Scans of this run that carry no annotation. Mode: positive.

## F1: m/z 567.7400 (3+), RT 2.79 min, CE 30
129.090 ... 143; 131.070 ... 81; 131.106 ... 119; 133.085 ... 1000; 145.122 ... 342; 147.102 ... 511;
159.137 ... 466; 177.112 ... 400; 189.148 ... 120; 191.128 ... 463; 203.164 ... 195; 205.144 ... 208;
235.526 ... 79; 249.169 ... 89; 267.184 ... 83; 291.316 ... 81; 387.491 ... 87; 1549.647 ... 109

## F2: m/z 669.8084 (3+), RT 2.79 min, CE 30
145.122 ... 510; 147.101 ... 1000; 159.138 ... 921; 177.111 ... 810; 189.148 ... 267; 191.128 ... 748;
203.163 ... 322; 205.142 ... 431; 235.154 ... 272; 249.168 ... 278; 261.424 ... 165; 657.117 ... 175;
956.540 ... 194; 1092.268 ... 213; 1112.446 ... 212; 1136.971 ... 208; 1159.742 ... 281; 1566.679 ... 225

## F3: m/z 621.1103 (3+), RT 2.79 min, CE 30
129.090 ... 138; 131.106 ... 141; 133.086 ... 1000; 145.122 ... 285; 147.101 ... 623; 159.137 ... 380;
161.116 ... 207; 177.112 ... 403; 189.148 ... 172; 191.127 ... 404; 203.164 ... 272; 205.142 ... 318;
249.169 ... 123; 1053.706 ... 94; 1313.154 ... 102; 1382.260 ... 102; 1397.226 ... 106; 1843.300 ... 135

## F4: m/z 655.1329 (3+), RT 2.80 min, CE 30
145.122 ... 632; 147.101 ... 1000; 159.138 ... 653; 161.116 ... 301; 170.902 ... 98; 173.895 ... 103;
175.132 ... 182; 177.112 ... 589; 189.148 ... 215; 191.127 ... 740; 193.837 ... 103; 203.164 ... 295;
205.143 ... 396; 217.178 ... 137; 235.153 ... 156; 309.926 ... 132; 695.860 ... 158; 1725.628 ... 205

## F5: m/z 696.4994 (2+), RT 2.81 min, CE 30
101.059 ... 339; 101.096 ... 537; 103.075 ... 604; 115.112 ... 178; 117.091 ... 234; 129.091 ... 213;
131.107 ... 168; 133.086 ... 1000; 145.122 ... 586; 147.101 ... 659; 159.137 ... 602; 161.117 ... 128;
177.112 ... 249; 189.147 ... 214; 191.128 ... 309; 203.164 ... 259; 205.143 ... 115; 249.171 ... 125

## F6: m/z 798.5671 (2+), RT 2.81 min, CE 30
131.106 ... 278; 133.086 ... 1000; 145.122 ... 684; 145.131 ... 107; 147.101 ... 684; 159.137 ... 897;
161.116 ... 166; 177.112 ... 396; 189.147 ... 130; 191.126 ... 401; 203.164 ... 346; 205.143 ... 173;
248.180 ... 122; 636.531 ... 157; 661.417 ... 140; 906.864 ... 190; 952.678 ... 170; 1443.276 ... 180

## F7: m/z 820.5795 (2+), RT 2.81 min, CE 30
131.106 ... 113; 133.086 ... 379; 143.106 ... 70; 145.122 ... 152; 147.101 ... 291; 159.137 ... 356;
177.112 ... 137; 189.148 ... 67; 191.127 ... 120; 203.164 ... 108; 205.143 ... 127; 521.456 ... 91;
547.472 ... 653; 549.489 ... 1000; 575.507 ... 96; 867.204 ... 83; 980.725 ... 79; 1186.841 ... 77

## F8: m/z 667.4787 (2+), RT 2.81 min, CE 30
101.059 ... 404; 101.096 ... 420; 103.075 ... 745; 115.111 ... 259; 117.091 ... 147; 129.091 ... 112;
131.107 ... 177; 133.086 ... 1000; 145.122 ... 548; 147.102 ... 507; 159.137 ... 690; 175.132 ... 101;
177.112 ... 426; 189.149 ... 176; 191.128 ... 302; 203.164 ... 305; 205.143 ... 167; 249.169 ... 138

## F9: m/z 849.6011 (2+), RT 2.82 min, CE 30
129.090 ... 182; 131.106 ... 164; 133.086 ... 1000; 145.122 ... 555; 147.101 ... 687; 159.137 ... 869;
177.112 ... 261; 189.147 ... 184; 191.127 ... 379; 203.164 ... 365; 205.143 ... 263; 254.326 ... 176;
380.984 ... 191; 460.161 ... 212; 499.214 ... 187; 507.287 ... 200; 670.661 ... 224; 713.418 ... 220

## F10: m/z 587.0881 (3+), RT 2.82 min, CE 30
131.069 ... 79; 131.106 ... 117; 133.086 ... 1000; 145.122 ... 279; 147.101 ... 530; 159.137 ... 509;
161.116 ... 125; 173.153 ... 81; 175.131 ... 81; 177.112 ... 388; 189.148 ... 110; 191.126 ... 388;
203.164 ... 178; 205.142 ... 190; 235.153 ... 89; 249.168 ... 96; 307.207 ... 81; 1516.803 ... 87

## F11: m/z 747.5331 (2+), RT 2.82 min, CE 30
103.075 ... 715; 115.112 ... 115; 117.091 ... 181; 129.091 ... 78; 131.107 ... 267; 133.086 ... 1000;
145.085 ... 102; 145.122 ... 542; 147.101 ... 656; 159.138 ... 757; 161.117 ... 179; 173.153 ... 109;
177.112 ... 193; 189.148 ... 108; 191.128 ... 308; 203.164 ... 184; 205.143 ... 157; 1088.462 ... 90

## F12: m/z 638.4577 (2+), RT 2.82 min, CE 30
89.059 ... 1000; 101.060 ... 195; 101.096 ... 212; 103.075 ... 386; 115.112 ... 84; 117.091 ... 113;
131.107 ... 93; 133.086 ... 492; 145.122 ... 259; 147.101 ... 234; 159.138 ... 297; 177.112 ... 128;
189.151 ... 81; 191.128 ... 146; 203.164 ... 121; 205.142 ... 91; 694.322 ... 89; 1110.220 ... 80

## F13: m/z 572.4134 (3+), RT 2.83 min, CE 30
129.090 ... 110; 131.106 ... 184; 133.086 ... 1000; 145.122 ... 504; 147.101 ... 550; 159.137 ... 483;
161.116 ... 140; 175.132 ... 96; 177.111 ... 411; 189.148 ... 225; 191.127 ... 446; 203.164 ... 243;
205.143 ... 256; 267.002 ... 97; 336.621 ... 117; 361.926 ... 110; 453.150 ... 101; 1592.768 ... 147

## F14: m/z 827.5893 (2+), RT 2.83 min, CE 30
117.090 ... 132; 127.296 ... 127; 131.106 ... 349; 133.086 ... 1000; 145.122 ... 752; 147.101 ... 725;
159.138 ... 921; 161.117 ... 159; 177.111 ... 290; 189.147 ... 183; 191.126 ... 628; 203.162 ... 193;
205.142 ... 221; 249.167 ... 166; 589.105 ... 195; 646.878 ... 281; 709.122 ... 297; 1318.969 ... 300

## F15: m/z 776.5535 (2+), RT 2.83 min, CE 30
117.090 ... 180; 131.106 ... 273; 133.085 ... 1000; 136.862 ... 145; 145.122 ... 511; 147.100 ... 640;
159.137 ... 929; 177.111 ... 283; 189.147 ... 179; 191.127 ... 423; 203.164 ... 303; 205.142 ... 258;
206.243 ... 166; 272.227 ... 196; 440.048 ... 165; 448.386 ... 157; 552.172 ... 178; 793.498 ... 178

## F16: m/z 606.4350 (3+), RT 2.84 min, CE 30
129.090 ... 86; 131.105 ... 138; 133.086 ... 1000; 143.106 ... 108; 145.085 ... 89; 145.121 ... 248;
147.101 ... 553; 159.137 ... 355; 161.116 ... 152; 177.112 ... 355; 182.515 ... 91; 189.149 ... 100;
191.127 ... 323; 203.163 ... 227; 205.142 ... 329; 355.216 ... 102; 829.647 ... 123; 1199.155 ... 139

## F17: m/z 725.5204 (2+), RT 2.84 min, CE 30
101.059 ... 502; 101.096 ... 413; 103.075 ... 876; 115.112 ... 187; 117.091 ... 126; 129.090 ... 118;
131.107 ... 327; 133.086 ... 1000; 145.122 ... 670; 147.102 ... 812; 159.137 ... 723; 161.117 ... 208;
177.112 ... 173; 189.148 ... 139; 191.127 ... 433; 203.164 ... 222; 205.143 ... 180; 975.613 ... 121

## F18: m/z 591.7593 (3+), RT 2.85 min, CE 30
129.090 ... 83; 131.106 ... 136; 133.086 ... 1000; 145.122 ... 322; 147.101 ... 525; 159.137 ... 324;
161.117 ... 196; 171.006 ... 83; 177.111 ... 288; 189.147 ... 115; 191.127 ... 323; 203.163 ... 176;
205.143 ... 175; 219.159 ... 92; 249.168 ... 94; 470.484 ... 140; 746.996 ... 173; 1005.671 ... 142

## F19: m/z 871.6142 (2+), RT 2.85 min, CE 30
122.927 ... 228; 133.085 ... 1000; 147.101 ... 730; 149.454 ... 248; 159.138 ... 494; 178.843 ... 281;
330.296 ... 346; 406.684 ... 377; 499.479 ... 389; 657.138 ... 530; 1127.791 ... 533; 1244.745 ... 491

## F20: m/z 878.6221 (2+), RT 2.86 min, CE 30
131.106 ... 214; 133.085 ... 737; 145.122 ... 443; 147.101 ... 578; 159.137 ... 1000; 161.116 ... 266;
191.127 ... 212; 192.091 ... 240; 203.163 ... 270; 215.053 ... 263; 230.366 ... 267; 270.497 ... 271;
274.635 ... 255; 326.494 ... 274; 354.279 ... 256; 484.156 ... 335; 915.011 ... 367; 1748.079 ... 416

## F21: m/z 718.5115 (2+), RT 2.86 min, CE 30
101.059 ... 394; 101.096 ... 297; 103.075 ... 920; 115.111 ... 190; 117.091 ... 259; 129.091 ... 218;
131.106 ... 215; 133.086 ... 1000; 145.122 ... 563; 147.101 ... 554; 159.138 ... 548; 161.116 ... 207;
173.154 ... 172; 175.132 ... 161; 177.112 ... 239; 189.148 ... 163; 191.127 ... 428; 203.164 ... 230

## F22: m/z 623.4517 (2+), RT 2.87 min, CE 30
87.044 ... 148; 87.080 ... 88; 89.059 ... 1000; 92.012 ... 112; 101.059 ... 163; 101.096 ... 239;
103.075 ... 393; 115.112 ... 133; 131.107 ... 78; 133.086 ... 394; 145.122 ... 257; 147.101 ... 250;
159.138 ... 264; 177.111 ... 70; 191.128 ... 171; 203.164 ... 118; 205.144 ... 65; 217.180 ... 74

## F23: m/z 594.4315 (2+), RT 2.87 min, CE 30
87.044 ... 179; 89.059 ... 1000; 92.009 ... 76; 101.060 ... 218; 101.096 ... 273; 103.075 ... 386;
115.111 ... 151; 131.107 ... 71; 133.086 ... 494; 145.122 ... 267; 147.102 ... 197; 159.138 ... 387;
161.117 ... 61; 177.112 ... 156; 189.148 ... 86; 191.128 ... 184; 203.164 ... 88; 205.143 ... 88

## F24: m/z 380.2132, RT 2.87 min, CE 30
60.081 ... 34; 102.128 ... 1000; 279.093 ... 110

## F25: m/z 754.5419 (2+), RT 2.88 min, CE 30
117.091 ... 190; 118.401 ... 142; 131.107 ... 346; 133.086 ... 1000; 142.394 ... 130; 145.122 ... 633;
147.101 ... 596; 148.055 ... 126; 159.138 ... 940; 177.112 ... 239; 189.147 ... 195; 191.128 ... 397;
203.163 ... 152; 205.143 ... 285; 304.762 ... 135

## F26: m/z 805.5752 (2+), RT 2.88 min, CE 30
129.089 ... 170; 133.085 ... 661; 145.121 ... 737; 147.101 ... 525; 159.137 ... 1000; 191.126 ... 369;
205.143 ... 391; 249.104 ... 289; 354.634 ... 350; 745.935 ... 365

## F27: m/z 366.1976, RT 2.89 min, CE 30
88.112 ... 1000; 279.093 ... 416

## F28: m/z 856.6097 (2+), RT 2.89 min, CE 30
118.233 ... 211; 125.669 ... 276; 131.106 ... 396; 133.085 ... 580; 145.121 ... 361; 147.102 ... 523;
159.137 ... 1000; 161.117 ... 373; 177.111 ... 440; 191.128 ... 489; 326.672 ... 425; 657.691 ... 509;
667.918 ... 679

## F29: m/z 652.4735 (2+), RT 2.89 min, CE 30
92.007 ... 363; 101.060 ... 417; 101.096 ... 498; 103.075 ... 1000; 115.111 ... 250; 129.090 ... 147;
131.107 ... 321; 133.086 ... 885; 145.122 ... 476; 147.102 ... 535; 159.138 ... 840; 161.118 ... 153;
177.112 ... 196; 191.127 ... 216; 203.164 ... 296; 205.142 ... 183; 788.312 ... 147; 989.622 ... 157

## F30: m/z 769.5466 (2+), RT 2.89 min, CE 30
115.761 ... 225; 133.085 ... 1000; 145.123 ... 409; 159.138 ... 344; 173.152 ... 261; 173.701 ... 283;
191.128 ... 237; 203.161 ... 252; 318.865 ... 236; 450.986 ... 277; 518.679 ... 251; 622.658 ... 277;
854.240 ... 271; 932.425 ... 257; 1002.159 ... 255; 1514.933 ... 322

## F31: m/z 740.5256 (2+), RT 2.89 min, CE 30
103.075 ... 346; 133.086 ... 1000; 145.122 ... 385; 147.102 ... 438; 159.137 ... 640; 177.110 ... 219;
191.126 ... 268; 203.164 ... 291; 222.962 ... 237; 225.741 ... 224; 234.126 ... 256; 388.412 ... 207;
421.608 ... 219; 635.907 ... 274; 856.871 ... 265; 868.584 ... 269; 1065.514 ... 305; 1372.235 ... 297

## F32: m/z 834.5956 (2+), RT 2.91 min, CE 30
124.947 ... 297; 133.085 ... 795; 133.216 ... 399; 145.122 ... 608; 147.101 ... 863; 159.137 ... 1000;
191.127 ... 518; 203.164 ... 654; 205.461 ... 449; 417.348 ... 571; 475.411 ... 544; 484.120 ... 551;
614.649 ... 646; 778.848 ... 653; 1408.356 ... 624

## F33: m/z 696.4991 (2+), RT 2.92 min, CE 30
101.060 ... 364; 101.096 ... 447; 103.075 ... 800; 115.111 ... 267; 133.086 ... 1000; 145.122 ... 395;
147.101 ... 508; 159.138 ... 634; 173.154 ... 237; 191.127 ... 251; 253.211 ... 214; 482.271 ... 213;
698.015 ... 235; 854.863 ... 193; 864.392 ... 211; 968.376 ... 204; 1013.568 ... 209; 1115.005 ... 209

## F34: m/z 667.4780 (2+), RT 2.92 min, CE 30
101.059 ... 535; 101.096 ... 476; 103.075 ... 758; 121.826 ... 244; 133.086 ... 1000; 145.122 ... 392;
147.102 ... 683; 159.137 ... 589; 177.112 ... 466; 206.507 ... 251; 219.621 ... 265; 249.365 ... 280;
389.535 ... 310; 398.635 ... 261; 696.364 ... 284; 714.686 ... 300; 1166.080 ... 330; 1184.667 ... 324

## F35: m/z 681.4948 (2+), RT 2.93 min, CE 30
101.060 ... 322; 101.096 ... 397; 103.075 ... 1000; 117.091 ... 231; 129.091 ... 169; 131.106 ... 214;
133.086 ... 771; 145.122 ... 431; 147.102 ... 557; 159.137 ... 718; 161.118 ... 227; 177.112 ... 154;
191.128 ... 179; 203.166 ... 208; 205.143 ... 215; 219.160 ... 154; 696.294 ... 162; 766.050 ... 161

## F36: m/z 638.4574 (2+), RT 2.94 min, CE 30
89.060 ... 1000; 101.060 ... 199; 101.096 ... 186; 103.075 ... 372; 107.189 ... 110; 118.250 ... 115;
133.085 ... 371; 140.211 ... 113; 145.122 ... 211; 147.101 ... 194; 159.138 ... 136; 161.116 ... 137;
191.127 ... 284; 207.150 ... 112; 521.155 ... 130; 616.003 ... 128; 793.478 ... 118; 1146.710 ... 141

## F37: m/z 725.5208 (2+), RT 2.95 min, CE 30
101.059 ... 366; 103.075 ... 1000; 129.091 ... 282; 133.085 ... 932; 145.122 ... 504; 147.101 ... 437;
159.138 ... 631; 162.203 ... 235; 164.078 ... 252; 174.013 ... 311; 177.111 ... 260; 183.182 ... 281;
191.127 ... 522; 214.380 ... 258; 221.201 ... 243; 355.182 ... 359; 765.517 ... 298; 804.943 ... 279

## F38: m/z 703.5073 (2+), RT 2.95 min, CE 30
101.059 ... 391; 101.096 ... 301; 103.075 ... 837; 115.076 ... 199; 115.112 ... 255; 117.091 ... 199;
131.106 ... 223; 133.086 ... 1000; 145.123 ... 331; 147.101 ... 443; 159.138 ... 619; 161.116 ... 193;
177.087 ... 372; 177.112 ... 218; 191.128 ... 243; 205.144 ... 207; 207.099 ... 189; 1125.074 ... 221

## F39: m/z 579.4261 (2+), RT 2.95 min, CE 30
87.044 ... 229; 89.060 ... 1000; 92.010 ... 146; 101.096 ... 499; 103.075 ... 617; 115.111 ... 216;
131.107 ... 200; 133.086 ... 393; 137.218 ... 144; 145.123 ... 289; 147.102 ... 350; 159.138 ... 238;
175.072 ... 146; 355.272 ... 170; 501.953 ... 172; 513.949 ... 158; 528.387 ... 160; 892.595 ... 158

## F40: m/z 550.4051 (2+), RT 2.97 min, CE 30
89.060 ... 999; 100.076 ... 249; 101.060 ... 377; 101.096 ... 336; 103.075 ... 1000; 115.112 ... 290;
117.091 ... 384; 133.086 ... 542; 145.122 ... 469; 147.101 ... 451; 159.139 ... 314; 203.165 ... 256;
207.495 ... 224; 369.181 ... 363; 393.082 ... 227; 449.148 ... 544; 817.786 ... 247; 1075.303 ... 270

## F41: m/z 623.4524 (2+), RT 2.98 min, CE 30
87.044 ... 178; 89.060 ... 1000; 92.009 ... 236; 101.060 ... 146; 101.096 ... 239; 103.075 ... 371;
117.091 ... 127; 133.086 ... 402; 145.122 ... 239; 147.101 ... 285; 159.138 ... 323; 161.117 ... 122;
191.128 ... 178; 205.143 ... 127; 466.532 ... 120; 474.723 ... 126; 538.000 ... 127; 1230.261 ... 143

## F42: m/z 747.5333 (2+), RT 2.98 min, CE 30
103.075 ... 816; 107.455 ... 398; 133.086 ... 1000; 145.122 ... 464; 147.102 ... 883; 159.139 ... 608;
198.815 ... 408; 202.071 ... 404; 211.378 ... 446; 418.084 ... 444; 509.006 ... 510; 753.212 ... 498;
760.771 ... 515; 996.670 ... 551

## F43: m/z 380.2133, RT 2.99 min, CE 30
60.081 ... 33; 102.128 ... 1000; 279.093 ... 126

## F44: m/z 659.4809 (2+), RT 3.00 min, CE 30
101.059 ... 468; 101.096 ... 419; 103.075 ... 689; 117.091 ... 315; 133.085 ... 757; 145.122 ... 364;
147.102 ... 549; 159.138 ... 1000; 203.164 ... 468; 327.060 ... 243; 367.857 ... 277; 461.945 ... 317;
481.565 ... 285; 484.682 ... 339; 601.379 ... 313; 826.549 ... 358; 842.173 ... 331

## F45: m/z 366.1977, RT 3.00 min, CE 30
88.112 ... 1000; 279.093 ... 436

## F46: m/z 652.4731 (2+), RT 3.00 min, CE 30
92.008 ... 1000; 101.059 ... 297; 102.757 ... 280; 103.075 ... 513; 133.085 ... 808; 147.102 ... 413;
159.137 ... 788; 161.117 ... 390; 191.127 ... 354; 271.800 ... 323; 376.889 ... 291; 405.616 ... 292;
420.888 ... 271; 467.019 ... 271; 483.849 ... 285; 691.975 ... 286; 857.279 ... 292; 943.001 ... 309

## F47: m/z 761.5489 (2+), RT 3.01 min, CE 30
114.093 ... 360; 133.086 ... 844; 145.122 ... 495; 147.102 ... 567; 159.139 ... 1000; 224.715 ... 420;
440.146 ... 466; 538.356 ... 450; 713.529 ... 459; 742.587 ... 475; 971.365 ... 530; 1326.591 ... 500

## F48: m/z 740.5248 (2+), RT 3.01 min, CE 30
103.075 ... 802; 133.085 ... 1000; 143.932 ... 233; 145.121 ... 577; 159.137 ... 538; 188.187 ... 227;
191.128 ... 210; 195.547 ... 229; 197.092 ... 242; 203.164 ... 234; 278.334 ... 235; 291.755 ... 234;
547.123 ... 274; 604.959 ... 249; 896.862 ... 281; 1210.128 ... 268; 1269.692 ... 297

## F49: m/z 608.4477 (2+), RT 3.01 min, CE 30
87.506 ... 176; 89.059 ... 1000; 101.096 ... 426; 103.075 ... 795; 105.267 ... 170; 105.350 ... 163;
131.107 ... 264; 133.086 ... 490; 159.138 ... 519; 160.414 ... 199; 181.808 ... 190; 203.165 ... 227;
234.715 ... 183; 303.703 ... 202; 450.900 ... 199

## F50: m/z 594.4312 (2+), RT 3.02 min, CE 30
89.059 ... 1000; 92.009 ... 761; 101.059 ... 204; 101.096 ... 397; 103.075 ... 344; 116.539 ... 198;
117.091 ... 201; 121.742 ... 196; 133.086 ... 645; 142.556 ... 200; 145.123 ... 351; 147.102 ... 505;
148.575 ... 202; 159.138 ... 235; 284.056 ... 200; 373.924 ... 213; 471.446 ... 200; 838.437 ... 236

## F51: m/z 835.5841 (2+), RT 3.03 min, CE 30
130.784 ... 287; 133.086 ... 1000; 159.137 ... 488; 170.697 ... 323; 205.758 ... 313; 314.880 ... 476;
689.941 ... 551

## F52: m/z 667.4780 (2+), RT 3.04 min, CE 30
92.006 ... 584; 92.012 ... 502; 101.096 ... 441; 103.075 ... 552; 133.086 ... 1000; 145.123 ... 585;
147.102 ... 760; 159.138 ... 424; 177.111 ... 268; 213.975 ... 295; 237.697 ... 312; 294.887 ... 327;
854.961 ... 341

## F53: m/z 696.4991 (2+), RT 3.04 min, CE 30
97.647 ... 325; 101.059 ... 633; 101.092 ... 419; 103.076 ... 709; 103.169 ... 321; 133.086 ... 1000;
135.411 ... 330; 147.101 ... 411; 154.025 ... 320; 159.137 ... 438; 201.589 ... 326; 223.624 ... 318;
314.144 ... 340; 383.864 ... 343; 726.341 ... 411; 839.732 ... 387

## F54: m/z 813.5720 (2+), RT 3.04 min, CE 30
133.085 ... 1000; 173.718 ... 421; 190.748 ... 444; 205.192 ... 463; 355.478 ... 569; 361.718 ... 562;
446.089 ... 707; 537.145 ... 750; 696.433 ... 742; 998.089 ... 835; 1078.163 ... 700; 1298.540 ... 812;
1332.539 ... 916; 1520.335 ... 737

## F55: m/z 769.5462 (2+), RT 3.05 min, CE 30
114.573 ... 366; 133.086 ... 916; 147.102 ... 663; 159.138 ... 1000; 169.927 ... 409; 178.761 ... 363;
194.356 ... 377; 214.980 ... 481; 216.897 ... 354; 231.330 ... 363; 355.472 ... 502; 381.536 ... 399;
394.055 ... 462; 500.199 ... 404; 902.286 ... 471; 986.555 ... 462; 1205.541 ... 430; 1461.288 ... 500

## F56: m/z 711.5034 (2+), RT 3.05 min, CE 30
101.060 ... 658; 101.096 ... 410; 103.075 ... 934; 127.720 ... 241; 131.107 ... 281; 133.085 ... 1000;
145.122 ... 555; 147.101 ... 447; 159.138 ... 542; 173.721 ... 288; 177.112 ... 595; 192.147 ... 276;
192.483 ... 285; 242.699 ... 264; 320.442 ... 281; 538.670 ... 293

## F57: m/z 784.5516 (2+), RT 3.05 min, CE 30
118.084 ... 411; 120.878 ... 502; 133.085 ... 696; 142.154 ... 486; 145.121 ... 893; 155.254 ... 507;
166.803 ... 479; 177.112 ... 639; 191.128 ... 737; 320.008 ... 734; 422.166 ... 750; 610.743 ... 904;
1243.633 ... 1000; 1544.917 ... 946

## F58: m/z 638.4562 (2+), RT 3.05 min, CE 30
89.059 ... 1000; 92.006 ... 289; 92.012 ... 419; 101.060 ... 191; 103.075 ... 436; 133.085 ... 405;
137.602 ... 129; 145.122 ... 142; 147.101 ... 327; 157.327 ... 125; 159.137 ... 240; 177.111 ... 296;
191.127 ... 215; 347.633 ... 127; 524.017 ... 154; 694.814 ... 217

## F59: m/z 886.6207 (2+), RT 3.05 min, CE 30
133.085 ... 1000; 145.122 ... 522; 159.137 ... 474; 173.646 ... 469; 182.849 ... 436; 229.298 ... 451;
428.199 ... 661; 575.093 ... 601; 901.286 ... 783; 1334.972 ... 777; 1381.210 ... 819; 1528.629 ... 707;
1631.619 ... 771; 1704.955 ... 736

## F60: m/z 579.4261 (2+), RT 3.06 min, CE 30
84.482 ... 232; 89.060 ... 1000; 92.007 ... 507; 92.011 ... 446; 95.142 ... 257; 102.995 ... 237;
103.075 ... 947; 112.911 ... 244; 115.112 ... 239; 133.085 ... 268; 159.138 ... 740; 161.118 ... 340;
178.707 ... 245; 718.507 ... 290

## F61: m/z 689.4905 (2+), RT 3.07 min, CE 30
101.060 ... 358; 101.096 ... 344; 103.075 ... 522; 133.086 ... 1000; 140.755 ... 133; 145.122 ... 464;
147.102 ... 468; 159.138 ... 592; 177.112 ... 231; 191.127 ... 251; 203.163 ... 133; 205.143 ... 178;
207.098 ... 146; 354.456 ... 174; 593.922 ... 153; 607.365 ... 143; 1018.355 ... 177; 1184.709 ... 156

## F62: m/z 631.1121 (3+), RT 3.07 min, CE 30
131.105 ... 160; 133.085 ... 1000; 140.303 ... 166; 145.121 ... 380; 147.101 ... 643; 159.137 ... 255;
162.774 ... 191; 166.950 ... 178; 177.111 ... 515; 191.127 ... 208; 195.126 ... 208; 205.143 ... 402;
260.177 ... 239; 274.510 ... 285; 448.450 ... 251; 464.399 ... 271; 1280.226 ... 336

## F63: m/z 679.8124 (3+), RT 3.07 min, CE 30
145.122 ... 611; 147.100 ... 521; 159.138 ... 578; 173.856 ... 609; 177.111 ... 564; 191.127 ... 691;
251.120 ... 642; 353.242 ... 746; 873.487 ... 853; 1620.964 ... 1000

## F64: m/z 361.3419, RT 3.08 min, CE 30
92.010 ... 1000; 97.101 ... 305; 103.003 ... 255; 113.095 ... 275; 123.117 ... 373; 245.224 ... 294;
263.235 ... 335; 263.269 ... 293; 280.260 ... 365; 298.271 ... 427

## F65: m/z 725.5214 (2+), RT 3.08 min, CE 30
103.076 ... 875; 116.823 ... 636; 145.123 ... 1000; 159.138 ... 756; 225.863 ... 672; 262.057 ... 717;
275.288 ... 638; 486.337 ... 833; 964.939 ... 903

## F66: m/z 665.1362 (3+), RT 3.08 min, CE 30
147.100 ... 616; 177.112 ... 702; 191.128 ... 766; 204.390 ... 469; 292.875 ... 643; 299.628 ... 542;
610.442 ... 769; 760.341 ... 662; 1426.476 ... 1000

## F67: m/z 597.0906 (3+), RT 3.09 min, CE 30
130.265 ... 242; 133.085 ... 1000; 146.123 ... 284; 147.101 ... 492; 171.373 ... 283; 177.087 ... 727;
205.142 ... 479; 285.057 ... 359; 557.593 ... 496

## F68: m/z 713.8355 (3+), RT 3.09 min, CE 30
159.137 ... 524; 161.544 ... 500; 164.364 ... 449; 181.562 ... 500; 186.716 ... 569; 195.754 ... 577;
217.176 ... 573; 256.592 ... 592; 280.493 ... 652; 388.869 ... 772; 527.586 ... 738; 695.425 ... 1000;
952.929 ... 925

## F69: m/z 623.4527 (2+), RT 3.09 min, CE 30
87.044 ... 138; 89.059 ... 1000; 92.007 ... 258; 92.013 ... 310; 92.068 ... 152; 101.059 ... 278;
101.095 ... 164; 103.076 ... 315; 108.729 ... 151; 114.354 ... 155; 123.378 ... 146; 133.086 ... 337;
145.123 ... 340; 159.138 ... 292; 191.127 ... 218; 203.165 ... 194; 209.348 ... 160

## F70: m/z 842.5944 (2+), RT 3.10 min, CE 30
116.413 ... 270; 121.075 ... 251; 128.384 ... 264; 129.091 ... 299; 133.085 ... 1000; 139.065 ... 272;
145.122 ... 508; 159.138 ... 370; 176.401 ... 331; 304.972 ... 458; 663.841 ... 507

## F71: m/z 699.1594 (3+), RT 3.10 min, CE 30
146.160 ... 441; 147.853 ... 576; 159.137 ... 565; 190.932 ... 600; 191.127 ... 675; 196.917 ... 667;
457.414 ... 803; 483.153 ... 994; 568.983 ... 809; 1114.339 ... 1000

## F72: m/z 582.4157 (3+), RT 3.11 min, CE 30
122.295 ... 205; 133.085 ... 1000; 147.101 ... 360; 159.139 ... 307; 174.269 ... 239; 177.112 ... 283;
187.132 ... 312; 191.126 ... 552; 205.142 ... 308; 221.195 ... 315; 382.462 ... 321; 437.305 ... 452;
1683.125 ... 436

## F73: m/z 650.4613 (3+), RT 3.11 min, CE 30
145.121 ... 622; 147.101 ... 1000; 159.137 ... 579; 191.128 ... 560; 199.963 ... 504; 482.367 ... 680;
510.083 ... 693; 525.331 ... 825; 695.458 ... 899; 704.141 ... 901; 750.125 ... 772

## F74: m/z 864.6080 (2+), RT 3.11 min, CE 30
127.810 ... 338; 132.551 ... 360; 133.085 ... 1000; 145.122 ... 673; 147.101 ... 349; 159.138 ... 784;
322.066 ... 514; 341.452 ... 583; 418.181 ... 562; 1128.974 ... 684

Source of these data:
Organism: Mus musculus
Mass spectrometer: Thermo Q Exactive Orbitrap
Preparation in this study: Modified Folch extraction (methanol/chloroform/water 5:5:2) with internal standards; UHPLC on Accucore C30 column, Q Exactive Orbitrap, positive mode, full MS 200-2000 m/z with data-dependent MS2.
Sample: cobalamin: 500 nM; material: differentiated adipocytes (cultured cells); strain: 3T3-L1; dose: 100 uM; treatment: iso-FA 16:0[D7] tracer; time: 96 h; genotype: Bckdha knockout
Title: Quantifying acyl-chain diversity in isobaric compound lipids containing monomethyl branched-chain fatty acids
